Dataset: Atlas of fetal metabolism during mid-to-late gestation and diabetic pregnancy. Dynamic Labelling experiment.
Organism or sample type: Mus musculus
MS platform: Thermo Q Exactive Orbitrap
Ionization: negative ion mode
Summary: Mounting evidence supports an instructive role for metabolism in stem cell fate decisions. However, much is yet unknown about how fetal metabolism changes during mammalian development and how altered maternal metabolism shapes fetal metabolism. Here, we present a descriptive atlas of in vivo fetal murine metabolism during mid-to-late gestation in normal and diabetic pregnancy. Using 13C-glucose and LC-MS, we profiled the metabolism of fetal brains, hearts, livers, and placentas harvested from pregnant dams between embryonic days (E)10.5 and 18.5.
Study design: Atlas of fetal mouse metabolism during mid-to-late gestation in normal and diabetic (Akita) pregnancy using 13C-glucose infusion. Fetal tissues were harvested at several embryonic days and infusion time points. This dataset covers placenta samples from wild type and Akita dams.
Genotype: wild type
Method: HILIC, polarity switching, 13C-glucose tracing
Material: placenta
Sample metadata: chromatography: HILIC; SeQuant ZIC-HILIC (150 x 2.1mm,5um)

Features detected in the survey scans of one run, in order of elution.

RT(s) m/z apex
284 150.055 1.3e4
284 120.044 1.2e4
287 155.008 1.8e5
287 130.082 1.1e5
287 176.055 8.4e4
287 215.103 6.8e4
287 126.904 5.9e4
287 156.065 5.5e4
287 308.124 5.1e4
287 188.092 4.7e4
287 615.344 3.7e4
287 215.091 3.6e4
287 470.188 3.0e4
287 170.045 2.9e4
287 281.088 2.9e4
287 182.048 2.8e4
287 307.104 2.8e4
287 130.094 2.6e4
287 240.143 2.5e4
287 283.133 2.5e4
287 267.034 2.2e4
287 200.103 1.8e4
287 188.055 1.8e4
287 260.129 1.7e4
287 282.279 1.6e4
287 207.138 1.6e4
287 176.092 1.5e4
287 369.177 1.4e4
287 127.896 1.4e4
290 88.039 1.8e5
290 139.050 8.9e4
290 295.150 6.7e4
290 86.023 6.6e4
290 190.071 6.5e4
290 189.076 6.3e4
290 157.097 5.6e4
290 236.104 5.4e4
290 227.091 5.2e4
290 134.081 5.1e4
290 131.083 4.8e4
290 170.081 4.8e4
290 128.070 4.2e4
290 325.113 3.9e4
290 105.044 3.7e4
290 117.067 3.6e4
290 136.050 3.5e4
290 121.051 3.4e4
290 155.081 3.3e4
290 84.008 3.2e4
290 310.129 3.2e4
290 121.039 3.0e4
290 133.051 2.9e4
290 211.108 2.9e4
290 201.087 2.9e4
290 212.059 2.9e4
290 192.102 2.7e4
290 198.077 2.3e4
290 847.448 2.3e4
290 225.076 2.0e4
290 107.043 2.0e4
290 411.126 2.0e4
290 149.985 1.9e4
290 223.108 1.9e4
290 133.065 1.8e4
290 99.018 1.5e4
293 880.544 1.9e5
293 118.050 1.7e5
293 763.465 1.3e5
293 384.151 1.1e5
293 270.083 1.1e5
293 310.096 9.7e4
293 268.070 9.5e4
293 646.386 9.0e4
293 529.307 8.5e4
293 116.066 8.5e4
293 997.623 7.0e4
293 185.092 6.1e4
293 235.008 5.9e4
293 201.112 5.0e4
293 253.049 4.7e4
293 184.108 4.1e4
293 316.116 3.8e4
293 196.027 3.8e4
293 244.118 3.4e4
293 116.065 3.3e4
293 265.093 3.2e4
293 162.076 3.1e4
293 266.089 2.9e4
293 501.230 2.6e4
293 218.102 1.9e4
293 170.094 1.8e4
293 208.097 1.7e4
293 168.081 1.7e4
293 125.023 1.3e4
295 144.029 2.1e5
295 100.039 2.0e5
295 127.050 1.1e5
295 322.059 1.0e5
295 252.022 7.3e4
295 82.028 6.7e4
